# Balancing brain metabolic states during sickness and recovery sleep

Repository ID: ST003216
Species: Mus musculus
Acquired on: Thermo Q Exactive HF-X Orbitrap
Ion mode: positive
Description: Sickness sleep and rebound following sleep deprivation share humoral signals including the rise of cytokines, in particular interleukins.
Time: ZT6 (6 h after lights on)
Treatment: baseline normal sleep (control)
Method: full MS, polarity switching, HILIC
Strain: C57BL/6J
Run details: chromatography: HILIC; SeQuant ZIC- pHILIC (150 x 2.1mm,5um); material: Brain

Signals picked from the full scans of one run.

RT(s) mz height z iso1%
1085 360.9205 2.0e5 - -
1086 123.0804 1.5e5 - -
1088 88.2322 4.6e5 - -
1089 212.1193 3.8e5 - -
1089 352.9869 2.6e5 - -
1089 392.9146 1.9e5 - -
1091 212.1211 3.3e5 - -
1091 706.8663 1.5e5 - -
1092 194.0190 2.5e5 - -
1093 122.0811 2.4e6 - -
1093 160.1332 2.5e5 - -
1093 99.0804 2.2e5 - -
1093 216.1675 1.3e5 - -
1094 212.0893 4.5e5 - -
1094 352.9224 3.7e5 - -
1094 193.9927 2.7e5 - -
1094 215.0942 1.9e5 - -
1094 144.1100 1.5e5 - -
1096 354.9389 1.1e6 - -
1096 176.9674 6.0e5 - -
1096 114.0549 1.3e5 - -
1097 135.1015 2.9e6 - -
1097 193.9765 2.5e5 - -
1097 174.1489 1.7e5 - -
1097 88.0393 1.3e5 - -
1099 177.0909 1.8e5 - -
1100 611.1838 1.8e5 - -
1101 122.0811 2.3e6 - -
1101 176.9757 6.5e5 - -
1102 132.1019 2.4e6 - -
1105 530.9029 3.2e5 - -
1106 176.9901 5.6e5 - -
1106 176.9771 3.6e5 - -
1108 214.0907 2.7e6 - -
1108 212.0890 4.5e5 - -
1108 196.0802 2.4e5 - -
1108 194.0048 1.2e5 - -
1109 176.9801 1.4e5 - -
1111 904.7843 3.5e5 - -
1111 257.9774 2.6e5 - -
1111 176.9784 2.2e5 - -
1111 212.1048 1.3e5 - -
1112 132.1019 2.2e6 - -
1112 212.1010 4.4e5 - -
1112 726.8306 1.3e5 - -
1113 239.1388 3.1e6 - -
1113 104.1070 2.2e5 - -
1113 163.0389 1.3e5 - -
1114 259.9662 6.7e5 - -
1115 135.1015 3.0e6 - -
1115 122.0811 2.4e6 - -
1115 352.9228 4.1e5 - -
1115 193.9936 2.4e5 - -
1115 345.0713 1.5e5 - -
1115 204.1594 1.5e5 - -
1115 214.1017 1.2e5 - -
1117 152.1281 1.7e6 - -
1117 129.0909 9.9e5 1 9
1117 157.1223 5.7e5 - -
1117 232.1906 1.3e5 - -
1118 236.9502 2.2e5 - -
1119 176.9666 6.3e5 - -
1122 132.1018 2.4e6 - -
1122 214.0990 4.2e5 - -
1122 193.9926 2.9e5 - -
1123 728.8221 6.3e5 - -
1124 235.9662 1.5e6 - -
1126 144.0655 2.6e5 - -
1126 194.0204 2.4e5 - -
1126 168.0688 2.0e5 - -
1128 352.9476 3.1e5 - -
1128 90.0549 1.2e5 - -
1129 393.9195 4.4e5 - -
1129 410.9457 2.0e5 - -
1129 153.1314 1.4e5 - -
1130 376.8927 1.2e6 - -
1130 185.1536 3.3e5 - -
1130 212.0867 2.3e5 - -
1131 352.9242 3.8e5 - -
1131 193.9936 2.4e5 - -
1132 152.1280 1.7e6 - -
1132 552.8567 1.6e6 - -
1132 176.9669 5.9e5 - -
1132 176.9909 5.3e5 - -
1132 212.0896 4.4e5 - -
1132 252.9927 1.6e5 - -
1132 585.8160 1.3e5 - -
1133 164.1645 1.4e5 - -
1136 108.0443 2.1e5 - -
1137 750.8040 1.4e5 - -
1138 352.9480 2.6e5 - -
1138 176.0554 2.6e5 - -
1139 212.1020 3.2e5 - -
1139 347.0763 1.2e5 - -
1140 115.0753 1.1e6 1 8
1140 130.0498 8.2e5 - -
1140 126.0549 4.2e5 - -
1140 411.9174 4.2e5 - -
1140 574.8386 2.8e5 - -
1141 124.0967 2.2e6 - -
1141 86.0600 9.5e5 - -
1141 195.0878 4.3e5 - -
1141 134.0447 2.9e5 - -
1143 239.9796 1.2e5 - -
1144 212.0902 4.2e5 - -
1144 119.0395 4.1e5 - -
1144 124.0393 1.4e5 - -
1145 171.1128 3.0e6 - -
1145 132.1018 2.0e6 - -
1145 212.0704 3.8e5 - -
1145 398.8747 3.3e5 - -
1145 123.0402 2.8e5 - -
1145 156.9906 2.0e5 - -
1145 164.0668 1.9e5 - -
1145 296.9168 1.5e5 - -
1145 257.9481 1.4e5 - -
1146 236.9089 1.5e5 - -
1146 123.0844 1.2e5 - -
1147 396.8986 4.7e5 - -
1148 143.0396 4.8e5 - -
1148 416.8727 3.7e5 - -
1148 596.8078 1.4e5 - -
1149 198.0010 1.2e5 - -
1149 420.8566 1.2e5 - -
1151 197.0168 1.8e5 - -
1151 162.0760 1.2e5 - -
1152 122.0811 2.6e6 - -
1152 220.9350 7.5e5 - -
1152 253.9643 3.3e5 - -
1152 400.2439 2.4e5 - -
1152 336.1801 1.5e5 - -
1152 371.1007 1.5e5 - -
1153 223.0635 1.6e6 1 5
1153 199.1691 9.7e5 - -
1153 111.1168 8.1e5 1 10
1153 236.9378 4.5e5 - -
1153 365.2067 2.5e5 - -
1153 374.8941 2.4e5 - -
1153 224.0631 1.9e5 - -
1153 406.2219 1.9e5 - -
1154 234.1851 1.0e6 1 15
1154 161.0960 9.8e5 1 12
1154 304.2479 5.1e5 - -
1154 201.1484 4.7e5 - -
1154 220.1331 4.5e5 - -
1154 310.2010 3.6e5 - -
1154 121.0284 2.8e5 - -
1154 318.2998 2.0e5 - -
1154 294.2059 2.0e5 - -
1154 313.1907 1.8e5 - -
1154 259.1690 1.7e5 - -
1154 242.9169 1.5e5 - -
1154 390.3210 1.5e5 - -
1154 362.2898 1.3e5 - -
1155 132.1019 2.9e6 - -
1155 228.1957 1.5e6 1 12
1155 254.9482 6.5e5 - -
1155 229.1797 3.5e5 - -
1155 244.2269 3.2e5 - -
1155 271.9747 3.1e5 - -
1155 230.2477 2.5e5 - -
1155 290.2686 2.3e5 - -
1155 177.1273 2.2e5 - -
1155 205.0859 2.2e5 - -
1155 226.1799 2.2e5 - -
1155 217.1587 2.0e5 - -
1155 222.1487 2.0e5 - -
1155 295.1724 2.0e5 - -
1155 438.8546 1.9e5 - -
1155 107.0491 1.8e5 - -
1155 268.1904 1.7e5 - -
1155 410.0406 1.7e5 - -
1155 225.0428 1.3e5 - -
1155 311.2360 1.2e5 - -
1156 391.2838 6.1e5 1 25
1156 276.9302 5.7e5 - -
1156 447.3464 3.1e5 1 35
1156 272.2581 2.5e5 - -
1156 81.0699 2.1e5 - -
1156 211.1692 2.1e5 - -
1156 197.1535 2.0e5 - -
1156 172.1331 2.0e5 - -
1156 258.9197 1.9e5 - -
1156 212.1643 1.8e5 - -
1156 209.1536 1.8e5 - -
1156 801.5519 1.6e5 - -
1156 213.1847 1.6e5 - -
1156 214.1800 1.5e5 - -
1156 196.1696 1.5e5 - -
1156 300.2894 1.5e5 - -
1156 414.8866 1.5e5 - -
1156 175.1482 1.4e5 - -
1156 197.1283 1.2e5 - -
1157 663.4530 1.5e6 1 44
1157 419.3151 5.4e5 1 28
1157 310.3100 4.9e5 - -
1157 680.4796 4.9e5 1 40
1157 275.1751 4.8e5 - -
1157 245.2010 2.5e5 - -
1157 200.1644 1.9e5 - -
